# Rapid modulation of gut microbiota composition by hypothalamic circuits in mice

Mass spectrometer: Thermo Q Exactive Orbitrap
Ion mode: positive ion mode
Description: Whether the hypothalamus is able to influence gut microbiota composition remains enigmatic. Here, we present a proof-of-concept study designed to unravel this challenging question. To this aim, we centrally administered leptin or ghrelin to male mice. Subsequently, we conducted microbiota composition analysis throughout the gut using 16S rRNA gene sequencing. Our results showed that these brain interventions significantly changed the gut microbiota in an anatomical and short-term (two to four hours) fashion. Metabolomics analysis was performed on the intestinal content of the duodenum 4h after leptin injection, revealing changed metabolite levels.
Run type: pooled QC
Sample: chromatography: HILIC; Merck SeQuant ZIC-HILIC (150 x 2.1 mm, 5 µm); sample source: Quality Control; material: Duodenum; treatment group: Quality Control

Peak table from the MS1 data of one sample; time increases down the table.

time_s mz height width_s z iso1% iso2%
9 105.042 9.0e5 43 - - -
9 64.016 8.1e5 43 - - -
9 60.081 2.9e5 19 - - -
9 62.060 1.6e5 22 - - -
9 83.055 8.2e4 17 - - -
13 74.060 2.2e5 39 - - -
13 409.314 4.0e4 52 - - -
19 96.057 5.0e4 29 - - -
26 81.065 4.3e4 39 - - -
29 83.040 1.4e5 39 - - -
29 95.064 4.7e4 39 - - -
36 82.048 6.0e5 29 - - -
36 76.039 2.9e5 26 - - -
39 146.980 1.1e6 36 - - -
39 108.068 5.4e5 29 - - -
39 60.081 3.0e5 33 - - -
39 95.057 4.7e4 52 - - -
39 123.100 4.3e4 23 - - -
42 298.274 1.1e5 26 - - -
55 520.508 1.3e6 13 1 30 -
55 337.273 9.5e5 10 - - -
55 353.268 8.1e5 10 - - -
55 369.351 7.5e5 13 1 29 -
55 372.310 6.2e5 10 - - -
55 355.284 5.8e5 16 - - -
55 351.253 4.8e5 10 - - -
55 263.237 2.0e5 13 - - -
55 295.226 1.8e5 13 - - -
55 279.232 1.5e5 17 - - -
55 312.289 1.5e5 23 - - -
55 200.164 5.4e4 30 - - -
59 171.149 1.4e6 17 1 8 -
59 121.065 1.0e6 13 - - -
59 324.289 7.2e5 13 - - -
59 168.102 6.4e5 10 - - -
59 139.112 5.2e5 10 - - -
59 337.237 4.9e5 13 - - -
59 99.080 4.5e5 10 - - -
59 212.128 4.1e5 10 - - -
59 105.070 3.7e5 20 - - -
59 179.064 3.5e5 17 - - -
59 251.185 3.5e5 20 - - -
59 210.112 3.3e5 23 - - -
59 118.065 2.3e5 17 - - -
59 300.290 2.1e5 26 - - -
59 335.222 1.8e5 17 - - -
59 357.264 1.7e5 13 - - -
59 326.305 1.7e5 17 - - -
59 321.242 1.7e5 20 - - -
59 83.049 1.3e5 16 - - -
59 389.254 1.3e5 26 - - -
59 297.242 1.2e5 13 - - -
59 83.056 1.0e5 72 - - -
59 223.169 9.8e4 20 - - -
59 280.263 9.2e4 30 - - -
59 226.165 7.3e4 40 - - -
59 175.132 6.7e4 33 - - -
59 184.133 6.7e4 20 - - -
59 83.053 6.6e4 20 - - -
62 60.045 8.9e5 13 - - -
62 261.127 8.4e5 10 - - -
62 342.238 6.0e5 10 - - -
62 61.040 4.6e5 13 - - -
62 273.181 4.6e5 10 - - -
62 291.170 3.8e5 10 - - -
62 130.050 3.8e5 13 - - -
62 300.201 3.1e5 23 - - -
62 372.249 2.4e5 10 - - -
62 285.217 1.9e5 26 - - -
62 144.066 1.8e5 17 - - -
62 358.233 1.7e5 10 - - -
62 277.154 1.5e5 10 - - -
62 110.020 1.2e5 13 - - -
62 101.071 1.1e5 13 - - -
62 186.149 8.6e4 13 - - -
62 171.076 6.6e4 17 - - -
62 103.095 4.8e4 72 - - -
65 210.149 1.1e6 17 1 12 -
65 219.080 4.6e5 20 - - -
65 181.133 2.4e5 10 - - -
65 208.133 1.9e5 23 - - -
65 399.260 1.4e5 10 - - -
65 300.191 1.3e5 13 - - -
69 215.139 1.3e6 13 - - -
69 201.123 1.3e6 17 - - -
69 151.096 5.4e5 33 1 15 -
69 168.123 4.2e5 36 - - -
69 136.112 3.9e5 10 - - -
69 144.102 3.3e5 23 - - -
69 216.196 7.6e4 17 - - -
69 167.118 6.9e4 23 - - -
69 192.105 4.0e4 13 - - -
72 217.118 3.4e5 17 - - -
72 343.259 3.0e5 10 - - -
72 174.128 2.2e5 26 - - -
72 138.091 1.5e5 26 - - -
72 192.175 8.5e4 13 - - -
72 209.138 5.4e4 23 - - -
72 166.123 4.9e4 13 - - -
72 150.128 3.8e4 13 - - -
75 533.325 1.5e6 16 1 29 3
75 88.039 8.9e5 23 - - -
75 71.060 2.9e5 10 - - -
75 114.091 2.9e5 33 - - -
75 516.299 2.5e5 16 1 30 -
75 123.085 1.9e5 20 - - -
75 373.258 1.5e5 13 - - -
75 130.061 1.4e5 17 - - -
75 108.081 8.5e4 20 - - -
78 210.112 1.4e6 13 - - -
78 60.081 3.3e5 128 - - -
78 180.102 2.9e5 13 - - -
78 158.096 2.9e5 23 - - -
78 123.019 2.3e5 13 - - -
78 62.060 1.8e5 23 - - -
78 371.243 1.6e5 13 - - -
78 353.232 1.3e5 16 - - -
78 126.091 1.2e5 33 - - -
78 154.086 1.2e5 26 - - -
78 111.092 7.3e4 63 - - -
78 170.063 7.1e4 13 - - -
78 267.172 6.3e4 20 - - -
78 164.107 5.6e4 17 - - -
78 123.099 5.0e4 20 - - -
78 116.107 4.5e4 20 - - -
78 151.087 3.4e4 49 - - -
82 242.138 1.4e6 13 - - -
82 116.071 1.3e6 135 - - -
82 245.095 1.1e6 10 - - -
82 72.081 8.5e5 129 - - -
82 104.071 8.3e5 102 - - -
82 256.154 4.7e5 13 - - -
82 64.016 4.4e5 16 - - -
82 105.042 4.2e5 13 - - -
82 174.112 3.2e5 13 - - -
82 129.066 3.0e5 112 - - -
82 79.990 2.6e5 13 - - -
82 81.046 2.4e5 13 - - -
82 268.154 2.2e5 16 - - -
82 154.050 1.9e5 16 - - -
82 228.159 1.8e5 16 - - -
82 129.102 1.6e5 13 - - -
82 339.252 1.6e5 10 - - -
82 144.081 1.2e5 13 - - -
82 375.275 1.2e5 20 - - -
82 357.263 1.0e5 13 - - -
82 287.196 9.8e4 23 - - -
82 106.052 6.5e4 26 - - -
82 387.237 6.4e4 13 - - -
82 306.279 6.3e4 115 - - -
82 167.081 6.2e4 20 - - -
82 502.498 5.9e4 36 - - -
82 181.097 4.8e4 16 - - -
82 86.024 4.5e4 20 - - -
82 91.058 4.2e4 23 - - -
82 166.098 3.6e4 20 - - -
82 120.102 3.6e4 20 - - -
85 140.107 1.4e6 16 1 8 -
85 212.149 1.3e6 16 - - -
85 186.112 2.0e5 13 - - -
85 84.044 1.3e5 174 - - -
85 142.123 4.5e4 115 - - -
88 245.149 1.3e6 13 - - -
88 256.175 1.1e6 13 - - -
88 356.254 8.7e5 16 - - -
88 318.148 7.9e5 10 - - -
88 424.305 7.7e5 16 1 26 -
88 239.149 7.5e5 13 - - -
88 160.097 6.7e5 16 - - -
88 376.189 6.4e5 10 - - -
88 360.195 4.5e5 13 - - -
88 273.181 4.2e5 10 - - -
88 482.347 2.5e5 16 - - -
88 176.038 2.2e5 13 - - -
88 158.081 1.8e5 16 - - -
92 342.238 1.5e6 20 - - -
92 119.061 1.5e6 13 - - -
92 279.137 1.2e6 10 - - -
92 149.074 9.9e5 13 - - -
92 372.293 9.5e5 16 - - -
92 328.223 8.3e5 16 1 13 -
92 164.082 7.8e5 20 - - -
92 344.228 6.5e5 13 - - -
92 372.249 6.3e5 20 - - -
92 80.049 6.1e5 13 - - -
92 83.058 5.2e5 49 - - -
92 112.076 5.0e5 13 - - -
92 132.066 5.0e5 13 - - -
92 231.134 3.9e5 26 - - -
92 243.170 3.5e5 23 - - -
92 215.139 3.3e5 13 - - -
92 115.050 2.5e5 13 - - -
92 146.081 2.4e5 16 - - -
92 390.205 1.9e5 20 - - -
92 316.186 1.7e5 13 - - -
92 96.044 1.4e5 20 - - -
92 204.123 1.1e5 23 - - -
92 89.071 6.2e4 89 - - -
95 314.207 1.0e6 13 - - -
95 217.118 5.2e5 16 - - -
